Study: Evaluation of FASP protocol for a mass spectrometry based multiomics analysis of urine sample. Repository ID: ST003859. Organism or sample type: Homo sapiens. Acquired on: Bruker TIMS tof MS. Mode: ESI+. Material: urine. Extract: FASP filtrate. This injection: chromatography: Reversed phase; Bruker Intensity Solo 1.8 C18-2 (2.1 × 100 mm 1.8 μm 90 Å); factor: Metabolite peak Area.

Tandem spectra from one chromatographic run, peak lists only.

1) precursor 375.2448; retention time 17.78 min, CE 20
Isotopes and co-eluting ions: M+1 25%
43.0537,0.058
52.9974,0.094
54.0130,0.008
55.0693,0.008
108.1026,0.008
134.1668,0.019
145.0679,0.008
172.1147,0.034
257.0312,0.008
375.2454,1.000

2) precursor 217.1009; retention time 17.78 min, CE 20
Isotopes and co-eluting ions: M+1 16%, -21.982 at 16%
58.9541,1.000
69.9259,1.000
126.0904,1.000
134.8210,1.000
151.9745,1.000
176.9084,1.000
194.9000,1.000

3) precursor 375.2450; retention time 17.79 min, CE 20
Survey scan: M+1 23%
201.9848,0.009
220.7729,0.009
236.9336,0.024
265.9416,0.009
294.8777,0.009
300.7200,0.009
322.8068,0.009
358.2967,0.021
362.9196,0.013
375.2460,1.000

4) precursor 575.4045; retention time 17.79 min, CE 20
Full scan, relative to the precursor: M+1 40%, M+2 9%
74.0674,0.071
104.8831,0.013
309.1967,0.018
357.1821,0.039
363.2826,0.052
385.3405,0.057
407.1829,0.041
465.3871,0.049
573.4256,0.041
575.4048,1.000

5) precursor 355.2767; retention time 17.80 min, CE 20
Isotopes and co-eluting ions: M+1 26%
43.9503,0.006
58.0634,0.060
72.0980,0.006
121.0624,0.027
163.8667,0.006
186.0161,0.006
212.1572,0.006
247.2362,0.022
339.3387,0.017
355.2767,1.000

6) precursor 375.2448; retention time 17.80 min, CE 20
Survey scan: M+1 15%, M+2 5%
40.9663,0.054
45.0313,0.025
215.9237,0.007
220.2036,0.043
221.2449,0.007
238.2179,0.007
279.9415,0.007
372.6948,0.007
375.2462,1.000

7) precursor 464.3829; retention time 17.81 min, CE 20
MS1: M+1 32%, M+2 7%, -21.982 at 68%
57.0684,0.022
69.0312,0.038
113.0505,0.025
125.9333,0.018
149.0164,0.025
168.0864,0.006
172.1536,0.006
227.2357,0.012
434.3231,0.030
464.3823,1.000

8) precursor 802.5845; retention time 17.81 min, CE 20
146.9798,0.201
184.0712,1.000
185.0762,0.054
597.4763,0.051
623.4933,0.092
747.4810,0.060
781.5483,0.056
784.5737,0.156
785.5844,0.056
802.5795,0.068

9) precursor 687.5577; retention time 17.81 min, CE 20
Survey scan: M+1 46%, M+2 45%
110.1024,0.087
184.0717,1.000
250.2434,0.116
317.2048,0.596
318.2087,0.231
369.3517,0.087
508.3348,0.103
641.9368,0.087
685.5421,0.625
687.5580,0.581

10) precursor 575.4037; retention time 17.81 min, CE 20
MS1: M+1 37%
179.1398,0.097
223.1239,0.106
305.2308,0.101
349.1916,0.076
359.2013,0.080
455.3307,0.054
464.3853,0.146
530.3656,0.059
531.4840,0.054
575.4054,1.000

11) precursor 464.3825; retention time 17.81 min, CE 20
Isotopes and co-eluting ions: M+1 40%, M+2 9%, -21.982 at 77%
53.0378,0.028
57.0678,0.021
111.0379,0.022
341.2370,0.013
344.3534,0.015
376.2816,0.009
462.2523,0.011
464.3840,1.000

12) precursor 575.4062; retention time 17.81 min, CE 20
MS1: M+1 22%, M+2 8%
207.0961,0.064
359.2041,0.036
454.2878,0.034
456.2979,0.046
495.3166,0.030
507.3171,0.040
529.3675,0.045
542.3398,0.064
573.4655,0.044
575.4054,1.000

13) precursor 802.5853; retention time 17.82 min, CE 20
146.9808,0.267
184.0704,1.000
185.0753,0.088
597.4772,0.055
747.4818,0.073
780.5469,0.143
781.5396,0.064
782.7990,0.061
784.5709,0.317
785.5819,0.070

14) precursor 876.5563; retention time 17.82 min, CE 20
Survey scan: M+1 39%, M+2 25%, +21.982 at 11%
146.9799,0.568
184.0688,0.500
602.5153,0.606
623.4931,0.864
625.5048,1.000
626.5130,0.500
806.5592,0.803
807.5565,0.705
808.5779,0.727
876.5463,0.545

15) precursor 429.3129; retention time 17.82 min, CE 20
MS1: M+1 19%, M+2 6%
44.0569,0.264
55.0063,0.035
113.0741,0.035
138.0522,0.190
145.1200,0.078
271.1231,0.151
312.2933,0.124
317.1275,0.155
325.3075,0.163
429.3131,1.000

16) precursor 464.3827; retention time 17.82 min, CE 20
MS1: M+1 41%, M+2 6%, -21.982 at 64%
55.0180,0.005
155.0944,0.005
173.0492,0.018
178.1146,0.006
182.9890,0.015
284.8329,0.005
344.8293,0.005
378.1974,0.019
403.3931,0.023
464.3829,1.000

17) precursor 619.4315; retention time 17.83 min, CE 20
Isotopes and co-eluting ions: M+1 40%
60.0479,0.091
155.1062,0.096
211.0212,0.082
236.2204,0.087
280.2803,0.079
310.3143,0.072
331.2089,0.062
369.3496,0.055
617.8485,0.050
619.4332,1.000

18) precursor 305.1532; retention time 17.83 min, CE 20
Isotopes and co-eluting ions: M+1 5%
58.0646,0.277
100.9592,0.035
126.9780,0.035
127.8615,0.035
212.2379,0.129
213.2363,0.242
241.7239,0.035
305.1521,1.000

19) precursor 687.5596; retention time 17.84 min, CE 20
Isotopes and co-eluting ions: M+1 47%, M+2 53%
125.0016,0.161
166.0626,0.142
184.0705,0.574
184.1062,0.216
185.0745,0.113
317.2043,0.371
464.3834,0.195
685.4280,0.147
685.5474,0.526
687.5587,1.000

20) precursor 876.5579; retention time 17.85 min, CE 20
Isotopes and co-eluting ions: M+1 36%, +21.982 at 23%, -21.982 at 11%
146.9802,1.000
185.0722,0.314
603.5292,0.273
623.4904,0.325
625.5102,0.391
749.5028,0.262
806.5574,0.325
808.5649,0.325
874.5464,0.391
876.5546,0.362

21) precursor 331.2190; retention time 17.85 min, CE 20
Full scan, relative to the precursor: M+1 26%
71.0343,0.290
125.0200,0.742
129.9171,0.290
162.0769,0.290
185.9989,0.290
206.7798,0.290
222.2373,0.290
288.9432,0.290
296.9759,0.290
331.2225,1.000

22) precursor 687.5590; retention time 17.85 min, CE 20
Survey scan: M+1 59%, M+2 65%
149.1308,0.180
177.1091,0.088
184.0704,0.659
185.0764,0.135
201.1682,0.137
317.2061,0.373
319.2330,0.097
406.3181,0.092
685.5478,0.393
687.5585,1.000

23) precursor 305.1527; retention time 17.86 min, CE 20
44.0485,0.184
56.8422,0.032
58.0642,0.227
91.0526,0.113
112.0635,0.032
129.8025,0.032
157.3733,0.032
182.3133,0.032
219.1713,0.167
305.1513,1.000

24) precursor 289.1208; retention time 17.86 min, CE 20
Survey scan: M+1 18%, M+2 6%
76.9494,0.123
79.9000,0.123
109.0033,0.123
214.0754,0.123
264.9531,0.521
289.1174,1.000

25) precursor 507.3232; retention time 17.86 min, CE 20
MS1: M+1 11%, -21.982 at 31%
43.0537,0.288
52.9993,0.244
124.9983,0.250
142.0567,0.262
243.1159,0.150
335.2077,0.100
438.0253,0.219
441.2930,0.112
488.4930,0.156
507.3242,1.000

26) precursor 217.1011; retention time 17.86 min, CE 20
95.9857,0.257
122.9249,0.257
176.9792,1.000
178.0307,0.257

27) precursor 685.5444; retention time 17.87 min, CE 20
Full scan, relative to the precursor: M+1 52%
59.0497,0.123
133.1003,0.119
184.0719,0.169
257.2205,0.127
283.2579,0.143
289.1705,0.095
317.2057,0.225
319.2178,0.103
620.5154,0.089
685.5459,1.000

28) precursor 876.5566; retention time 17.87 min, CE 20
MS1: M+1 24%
146.9794,0.521
184.0705,0.430
602.5171,0.371
624.4964,0.355
625.5098,0.693
806.5590,0.543
807.5599,0.457
808.5724,0.677
874.5422,0.505
876.5624,1.000

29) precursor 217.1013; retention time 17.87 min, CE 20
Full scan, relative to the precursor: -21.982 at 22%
64.0913,1.000
69.0873,1.000
75.9777,1.000
116.8488,1.000
193.0612,1.000

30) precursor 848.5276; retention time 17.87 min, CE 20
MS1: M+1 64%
146.9804,1.000
598.4814,0.367
623.4885,0.309
665.4985,0.386
667.5250,0.351
721.4705,0.324
780.5383,0.803
781.5399,0.579
791.5099,0.309
848.5283,0.876

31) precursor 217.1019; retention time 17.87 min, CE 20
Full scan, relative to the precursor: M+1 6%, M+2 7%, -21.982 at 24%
57.0702,1.000
105.0039,0.200
157.8192,0.200
187.8556,0.200

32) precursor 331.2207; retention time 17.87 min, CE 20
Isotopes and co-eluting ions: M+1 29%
41.0381,0.544
45.0575,0.114
65.0379,0.329
184.1387,0.114
229.8269,0.114
259.0760,0.519
290.8083,0.114
331.2237,1.000

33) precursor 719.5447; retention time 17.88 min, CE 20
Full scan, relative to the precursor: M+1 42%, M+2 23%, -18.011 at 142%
95.0840,0.161
126.1349,0.116
184.0688,0.373
336.2238,0.102
351.2086,0.192
352.2095,0.109
353.2249,0.171
354.2265,0.114
717.5275,0.420
719.5467,1.000

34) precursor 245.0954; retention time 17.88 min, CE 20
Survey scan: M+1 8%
40.9604,1.000
57.0686,0.722
65.9569,0.167
65.9697,0.167
131.0770,0.167
138.8177,0.167
189.0762,0.870

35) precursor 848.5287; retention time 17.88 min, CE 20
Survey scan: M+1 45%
146.9789,1.000
184.0701,0.244
597.4810,0.571
598.4800,0.369
665.5019,0.342
666.5065,0.417
667.5125,0.226
780.5418,0.542
781.5485,0.274
848.5240,0.640

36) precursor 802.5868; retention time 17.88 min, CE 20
146.9792,0.361
184.0709,1.000
601.5116,0.125
623.4896,0.139
780.5391,0.178
781.5424,0.154
782.5598,0.093
784.5711,0.354
785.5789,0.176
802.5800,0.145

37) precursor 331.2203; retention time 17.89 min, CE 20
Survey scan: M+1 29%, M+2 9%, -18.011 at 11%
106.1343,0.071
107.0983,0.071
138.9399,0.071
181.1776,0.071
185.1511,0.071
202.1814,0.071
240.2669,0.341
259.2939,0.071
331.2195,1.000

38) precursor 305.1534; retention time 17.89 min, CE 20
41.2325,0.023
43.0539,0.160
58.0632,0.157
59.9503,0.023
64.2928,0.023
91.0532,0.126
91.6036,0.023
131.0518,0.023
175.0925,0.093
305.1547,1.000

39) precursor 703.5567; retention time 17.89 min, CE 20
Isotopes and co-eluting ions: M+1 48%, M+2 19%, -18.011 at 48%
109.0971,0.043
184.0696,0.328
193.1928,0.044
317.2030,0.068
333.1988,0.161
334.1968,0.061
335.2163,0.526
336.2191,0.187
701.5356,0.201
703.5560,1.000

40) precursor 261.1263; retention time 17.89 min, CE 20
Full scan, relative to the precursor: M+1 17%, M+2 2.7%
41.9399,0.029
147.1161,0.131
224.8268,0.029
254.1566,0.029
261.1277,1.000

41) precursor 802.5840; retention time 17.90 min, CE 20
146.9796,0.229
184.0706,1.000
623.4968,0.122
747.4836,0.066
780.5410,0.114
784.5709,0.234
785.5747,0.106
786.5781,0.068
796.5630,0.070
802.5872,0.085

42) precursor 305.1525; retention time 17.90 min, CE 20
43.6113,0.047
47.9011,0.047
53.1215,0.047
58.0643,0.563
65.0374,0.211
65.0474,0.058
212.2345,0.442
213.2348,0.247
237.9868,0.111
305.1514,1.000

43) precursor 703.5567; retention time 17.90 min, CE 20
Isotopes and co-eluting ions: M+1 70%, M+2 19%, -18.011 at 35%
60.0796,0.056
147.1139,0.045
148.1185,0.046
161.1306,0.060
184.0705,0.262
333.1999,0.091
335.2147,0.574
336.2212,0.104
701.5383,0.270
703.5540,1.000

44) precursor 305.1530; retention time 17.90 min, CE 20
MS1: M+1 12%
59.0678,0.274
85.9953,0.072
198.0018,0.028
208.2651,0.028
272.0845,0.028
282.9474,0.028
295.2881,0.028
305.1540,1.000

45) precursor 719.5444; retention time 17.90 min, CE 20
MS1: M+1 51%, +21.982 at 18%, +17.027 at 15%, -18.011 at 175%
184.0719,0.438
203.1773,0.230
349.1907,0.309
351.2104,0.571
353.2256,0.618
460.2516,0.323
702.5466,0.253
717.5350,0.558
717.5857,0.230
719.5496,1.000

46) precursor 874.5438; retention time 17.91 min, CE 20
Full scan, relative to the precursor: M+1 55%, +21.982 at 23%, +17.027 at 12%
146.9788,0.574
603.5274,0.284
623.5021,0.279
625.5133,0.389
747.4803,0.658
749.4883,0.279
761.5777,0.332
806.5566,1.000
808.5673,0.442
874.5432,0.631

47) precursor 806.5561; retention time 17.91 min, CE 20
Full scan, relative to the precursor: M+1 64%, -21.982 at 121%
86.0957,0.054
146.9795,0.635
184.0713,0.103
601.5111,0.105
603.5265,0.157
623.4944,0.223
624.4979,0.109
625.5049,0.096
626.5127,0.054
806.5549,1.000

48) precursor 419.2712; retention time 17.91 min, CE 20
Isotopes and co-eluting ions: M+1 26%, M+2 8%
66.0616,0.007
98.0338,0.007
112.0453,0.050
124.9969,0.051
140.1281,0.007
221.0507,0.025
244.0686,0.029
333.1621,0.016
374.3023,0.014
419.2712,1.000

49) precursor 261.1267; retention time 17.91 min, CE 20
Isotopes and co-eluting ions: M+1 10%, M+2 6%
42.0377,0.021
115.8722,0.021
125.8787,0.021
188.1487,0.021
194.8452,0.021
261.1260,1.000

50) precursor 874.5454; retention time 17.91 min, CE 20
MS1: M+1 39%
146.9807,0.722
147.9830,0.368
624.4994,0.534
806.5468,0.624
806.5660,0.774
807.5618,0.542
808.5769,1.000
853.0531,0.376
862.2833,0.376
874.5443,0.368

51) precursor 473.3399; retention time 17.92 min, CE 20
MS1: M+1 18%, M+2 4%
78.9475,0.030
123.0591,0.030
165.0842,0.030
188.0775,0.030
207.8706,0.030
212.7528,0.030
285.2044,0.030
353.3807,0.030
360.1612,0.143
473.3377,1.000

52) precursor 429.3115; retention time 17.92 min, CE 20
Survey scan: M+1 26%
76.8749,0.034
81.8790,0.034
134.0774,0.034
311.2937,0.108
319.1922,0.108
321.2389,0.269
325.3026,0.075
326.3092,0.142
361.2357,0.116
429.3161,1.000

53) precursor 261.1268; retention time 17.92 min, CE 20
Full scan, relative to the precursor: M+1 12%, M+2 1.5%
88.0759,0.082
91.9198,0.020
105.0679,0.111
143.9192,0.020
208.9643,0.020
219.1877,0.020
261.1266,1.000

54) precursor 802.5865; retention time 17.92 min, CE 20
146.9794,0.189
184.0711,1.000
239.2360,0.075
621.4804,0.067
780.5441,0.153
784.5764,0.351
785.5746,0.095
786.5844,0.073
800.5677,0.065
802.5902,0.062

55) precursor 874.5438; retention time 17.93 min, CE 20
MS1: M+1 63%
146.9784,0.368
184.0706,1.000
623.4921,0.710
800.0039,0.373
806.5593,0.575
808.5598,0.497
808.5779,0.425
809.5779,0.316
872.6843,0.357
874.5474,0.632

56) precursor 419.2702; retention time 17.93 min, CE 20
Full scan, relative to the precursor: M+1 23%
40.9595,0.031
45.0348,0.069
52.9992,0.054
116.0530,0.037
153.8481,0.008
176.0669,0.027
211.0233,0.032
252.0467,0.018
252.9522,0.036
419.2707,1.000

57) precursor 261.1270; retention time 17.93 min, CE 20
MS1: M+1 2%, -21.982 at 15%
62.8891,0.026
68.8785,0.026
128.0998,0.026
154.1524,0.026
154.9222,0.026
172.8430,0.026
200.0644,0.201
261.1264,1.000

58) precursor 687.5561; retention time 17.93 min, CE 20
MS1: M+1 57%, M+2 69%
184.0760,0.345
187.7711,0.137
191.1783,0.145
302.2130,0.177
317.2051,0.753
318.2065,0.125
319.2197,0.302
685.5424,0.871
685.6722,0.110
687.5610,1.000

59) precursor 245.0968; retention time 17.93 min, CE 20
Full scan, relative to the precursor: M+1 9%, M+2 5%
42.0336,1.000
43.0536,0.891
90.0220,0.164
187.0914,0.527

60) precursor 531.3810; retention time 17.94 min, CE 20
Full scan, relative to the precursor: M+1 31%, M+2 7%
135.0786,0.106
140.0110,0.106
150.1240,0.024
166.9859,0.024
209.1779,0.024
240.0651,0.026
464.3914,0.045
465.3854,0.045
465.4031,0.084
531.3796,1.000

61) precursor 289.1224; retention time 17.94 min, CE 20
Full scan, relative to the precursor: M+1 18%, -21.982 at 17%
45.0238,0.054
78.0869,0.054
90.8620,0.054
114.8492,0.054
124.0795,0.054
162.0769,0.054
196.0559,0.054
247.1744,0.162
261.9937,0.054
289.1222,1.000

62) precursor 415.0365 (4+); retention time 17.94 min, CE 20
41.0380,0.211
45.0333,1.000
57.0700,0.348
88.0198,0.311
144.9406,0.242
172.1140,0.509
204.0872,0.242
396.3526,0.230
415.0341,0.404
417.2539,0.298

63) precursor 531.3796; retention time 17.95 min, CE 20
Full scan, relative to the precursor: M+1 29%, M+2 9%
43.0536,0.053
121.0643,0.079
283.2563,0.059
335.2590,0.058
348.2849,0.058
363.9657,0.058
419.2671,0.055
432.1266,0.053
442.4009,0.051
531.3795,1.000

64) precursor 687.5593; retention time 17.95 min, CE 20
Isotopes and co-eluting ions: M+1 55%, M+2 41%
109.0998,0.098
147.1140,0.092
184.0705,0.579
301.2100,0.244
317.2027,0.551
319.2159,0.424
641.3957,0.133
668.4068,0.120
685.5404,0.899
687.5561,1.000

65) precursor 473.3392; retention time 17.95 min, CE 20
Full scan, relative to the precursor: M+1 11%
92.9352,0.066
142.9382,0.234
186.9918,0.146
212.8721,0.066
235.2916,0.066
366.2839,0.066
369.1532,0.066
414.4372,0.066
431.4579,0.066
473.3405,1.000

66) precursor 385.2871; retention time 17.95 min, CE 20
75.8941,0.041
176.7914,0.041
231.7849,0.041
236.2305,0.177
264.2622,0.109
286.0757,0.041
292.7010,0.041
303.8187,0.041
329.4029,0.041
385.2869,1.000

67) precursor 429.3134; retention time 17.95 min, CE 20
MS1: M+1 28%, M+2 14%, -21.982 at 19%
57.0701,0.165
82.0355,0.022
197.0651,0.022
232.2541,0.022
233.2564,0.022
242.9571,0.022
255.1950,0.022
389.2408,0.057
392.3136,0.067
429.3114,1.000

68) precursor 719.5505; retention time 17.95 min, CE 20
69.0701,0.146
131.0696,0.150
165.0497,0.143
184.0717,0.243
335.2145,0.196
351.2072,0.266
353.2211,0.276
577.5100,0.163
717.5330,0.419
719.5475,1.000

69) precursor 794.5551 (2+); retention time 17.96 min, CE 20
146.9798,0.943
184.0713,1.000
597.4785,0.173
780.5399,0.788
781.5438,0.420
782.5571,0.226
783.5543,0.169
796.5120,0.201
806.5568,0.571
808.5714,0.406

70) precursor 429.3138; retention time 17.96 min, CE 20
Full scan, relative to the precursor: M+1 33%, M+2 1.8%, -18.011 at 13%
84.0781,0.031
96.9908,0.031
143.9908,0.031
158.9138,0.061
272.1531,0.055
325.3073,0.126
326.9131,0.034
337.2026,0.092
409.2737,0.126
429.3117,1.000

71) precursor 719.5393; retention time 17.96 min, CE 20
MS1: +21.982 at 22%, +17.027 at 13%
184.0715,0.624
194.1962,0.135
349.1976,0.123
349.2323,0.214
351.2087,0.461
352.2122,0.175
354.2268,0.114
659.2833,0.111
717.5418,0.316
719.5468,1.000

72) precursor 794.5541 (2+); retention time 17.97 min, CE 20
146.9799,1.000
184.0715,0.980
623.4910,0.316
625.5134,0.259
780.5429,0.883
781.5414,0.345
782.5533,0.395
806.5554,0.571
808.5744,0.437
809.5734,0.303

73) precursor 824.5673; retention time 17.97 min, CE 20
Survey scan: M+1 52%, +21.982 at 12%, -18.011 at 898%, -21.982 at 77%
162.9535,0.207
184.0713,0.542
639.4861,0.254
641.5049,0.609
642.5042,0.465
780.5419,0.213
808.5694,0.550
809.5750,0.314
822.5310,0.624
824.5582,1.000

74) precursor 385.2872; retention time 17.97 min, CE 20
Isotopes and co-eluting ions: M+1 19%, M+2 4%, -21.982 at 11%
55.0063,0.027
60.0431,0.135
146.9862,0.027
168.1517,0.027
184.0723,0.102
199.0869,0.027
238.1184,0.027
262.0395,0.027
368.3406,0.108
385.2878,1.000

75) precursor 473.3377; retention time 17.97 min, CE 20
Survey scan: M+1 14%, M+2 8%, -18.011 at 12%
157.0225,0.031
157.7995,0.031
186.8616,0.031
229.1863,0.170
233.1072,0.145
271.2737,0.031
362.8987,0.031
381.8470,0.031
404.0087,0.042
473.3397,1.000

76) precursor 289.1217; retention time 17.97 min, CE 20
47.8967,0.084
56.7865,0.084
59.9406,0.084
65.9161,0.084
68.9489,0.084
69.3253,0.084
72.0553,0.084
109.5586,0.084
230.1887,0.467
289.1218,1.000

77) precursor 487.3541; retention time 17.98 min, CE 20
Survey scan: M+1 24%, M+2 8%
46.0644,0.043
62.9290,0.009
140.0947,0.009
176.1445,0.034
186.2045,0.045
271.1493,0.034
424.3901,0.040
424.4095,0.017
442.4009,0.073
487.3537,1.000

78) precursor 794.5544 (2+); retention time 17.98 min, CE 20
146.9800,0.737
184.0709,1.000
780.5424,0.747
781.5481,0.224
782.5555,0.214
796.5114,0.286
806.5556,0.588
807.5583,0.268
808.5699,0.721
809.5737,0.194

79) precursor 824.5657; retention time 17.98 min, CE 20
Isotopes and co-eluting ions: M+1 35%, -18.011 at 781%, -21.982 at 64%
146.9798,0.328
184.0704,0.586
641.5026,0.844
642.5015,0.350
687.5562,0.178
721.4639,0.169
765.4892,0.353
808.5764,0.525
822.5298,0.608
824.5645,1.000

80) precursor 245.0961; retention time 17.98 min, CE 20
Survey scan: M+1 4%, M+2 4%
43.0549,0.673
73.0970,0.173
76.0366,0.173
76.9838,0.173
80.9827,0.173
91.0884,0.173
105.8948,0.558
113.9566,0.173
131.1186,0.615
245.0952,1.000

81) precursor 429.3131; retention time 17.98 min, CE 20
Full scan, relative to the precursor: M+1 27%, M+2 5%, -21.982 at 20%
43.0526,0.030
61.9169,0.030
99.9981,0.030
128.0144,0.030
165.0897,0.109
177.1075,0.063
325.3057,0.172
398.7690,0.178
427.1466,0.112
429.3118,1.000

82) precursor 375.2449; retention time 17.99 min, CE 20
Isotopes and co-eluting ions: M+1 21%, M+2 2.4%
113.0956,0.020
126.8770,0.025
167.0448,0.009
242.8542,0.009
375.2457,1.000

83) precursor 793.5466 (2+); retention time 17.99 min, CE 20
146.9796,0.595
184.0694,0.583
597.4785,0.209
780.5388,1.000
781.5443,0.346
782.5551,0.309
796.5103,0.210
806.5560,0.351
807.5593,0.238
808.5685,0.320

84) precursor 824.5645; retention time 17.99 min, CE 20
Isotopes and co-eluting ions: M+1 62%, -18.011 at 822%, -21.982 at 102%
146.9808,0.378
162.9526,0.298
184.0711,1.000
641.5005,0.887
642.5073,0.547
643.5082,0.287
765.4962,0.301
808.5725,0.199
822.5359,0.420
824.5665,0.627

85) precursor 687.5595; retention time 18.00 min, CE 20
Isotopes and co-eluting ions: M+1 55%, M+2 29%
133.0969,0.116
177.1217,0.127
184.0703,1.000
185.0761,0.168
317.2044,0.830
318.2078,0.419
319.2222,0.702
320.2267,0.272
685.5424,0.659
687.5550,0.789

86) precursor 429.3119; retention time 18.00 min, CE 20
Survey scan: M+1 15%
40.9613,0.171
53.9299,0.038
58.0489,0.038
58.9807,0.038
86.1023,0.083
311.2878,0.100
332.1533,0.100
333.2736,0.092
356.2197,0.217
429.3141,1.000

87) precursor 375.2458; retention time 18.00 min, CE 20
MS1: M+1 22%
68.0230,0.028
102.8919,0.024
110.0758,0.005
119.9545,0.005
120.0957,0.005
121.0346,0.005
248.8723,0.005
304.1673,0.023
357.2952,0.027
375.2461,1.000

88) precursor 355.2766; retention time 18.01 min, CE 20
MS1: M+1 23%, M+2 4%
67.9632,0.011
69.9259,0.011
83.0835,0.105
96.9010,0.011
131.9132,0.012
146.0706,0.050
205.0815,0.041
224.2168,0.011
261.1244,0.011
355.2754,1.000

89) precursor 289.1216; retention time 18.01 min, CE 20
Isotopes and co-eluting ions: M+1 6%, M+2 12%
43.0528,0.193
135.1314,0.060
157.1959,0.060
182.1584,0.060
201.0524,0.233
227.9152,0.060
289.1231,1.000

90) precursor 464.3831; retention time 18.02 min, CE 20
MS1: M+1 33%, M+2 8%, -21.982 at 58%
45.0417,0.015
308.2894,0.013
330.1334,0.015
330.2329,0.014
335.1674,0.009
363.0248,0.007
375.3217,0.013
459.3236,0.008
464.3831,1.000

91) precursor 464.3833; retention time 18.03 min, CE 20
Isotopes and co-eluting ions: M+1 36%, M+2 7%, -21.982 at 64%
45.0322,0.017
57.0327,0.011
125.0549,0.012
207.1323,0.010
239.8510,0.011
337.1564,0.017
391.3124,0.008
419.2671,0.012
419.3733,0.016
464.3832,1.000

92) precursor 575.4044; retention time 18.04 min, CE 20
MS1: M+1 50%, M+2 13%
41.0388,0.063
51.0807,0.013
369.3502,0.037
379.1738,0.034
393.2062,0.025
464.3845,0.063
467.0330,0.051
508.1321,0.043
573.3987,0.033
575.4047,1.000

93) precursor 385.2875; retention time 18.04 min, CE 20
45.0332,0.152
57.0686,0.172
67.0530,0.189
83.0841,0.169
109.0984,0.087
157.1564,0.121
184.0712,0.166
264.2677,0.073
326.2881,0.056
385.2858,1.000

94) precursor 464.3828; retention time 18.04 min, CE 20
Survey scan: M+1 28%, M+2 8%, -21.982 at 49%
177.1109,0.016
179.0136,0.016
312.1316,0.023
328.1953,0.014
338.1746,0.017
363.2454,0.015
401.9610,0.015
423.1886,0.018
448.2754,0.018
464.3833,1.000

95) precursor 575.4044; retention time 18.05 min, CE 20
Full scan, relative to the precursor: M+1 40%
123.1151,0.117
129.1729,0.016
152.0598,0.016
164.0073,0.071
182.8951,0.077
236.2373,0.092
448.8386,0.051
464.3817,0.166
476.2697,0.061
575.4055,1.000

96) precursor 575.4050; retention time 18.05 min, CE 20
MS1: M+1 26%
75.0626,0.018
92.9837,0.018
147.0853,0.018
171.8382,0.018
172.9216,0.018
185.0698,0.018
277.1398,0.065
387.1944,0.079
464.4015,0.073
575.4048,1.000

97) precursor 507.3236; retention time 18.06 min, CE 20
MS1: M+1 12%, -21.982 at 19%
198.9029,0.041
209.9970,0.041
230.0605,0.041
257.8381,0.041
331.8779,0.041
340.3841,0.041
458.6607,0.041
462.3511,0.123
496.6903,0.041
507.3214,1.000

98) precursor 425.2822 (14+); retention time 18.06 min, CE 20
41.0378,0.475
45.0141,0.190
55.0518,0.308
57.0690,0.366
155.0648,0.262
323.2903,0.131
386.1870,0.172
425.2839,1.000
427.1455,0.100
427.2401,0.285

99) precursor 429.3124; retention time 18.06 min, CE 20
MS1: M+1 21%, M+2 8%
43.0537,0.172
84.0868,0.198
109.0985,0.147
158.1350,0.089
187.7866,0.029
196.2364,0.029
216.0882,0.096
325.3065,0.054
384.2649,0.086
429.3140,1.000

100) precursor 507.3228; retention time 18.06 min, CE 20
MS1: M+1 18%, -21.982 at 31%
130.8935,0.048
163.8747,0.048
185.0399,0.048
226.7729,0.048
259.1072,0.101
279.8363,0.048
369.3434,0.245
405.8710,0.192
505.3236,0.085
507.3201,1.000
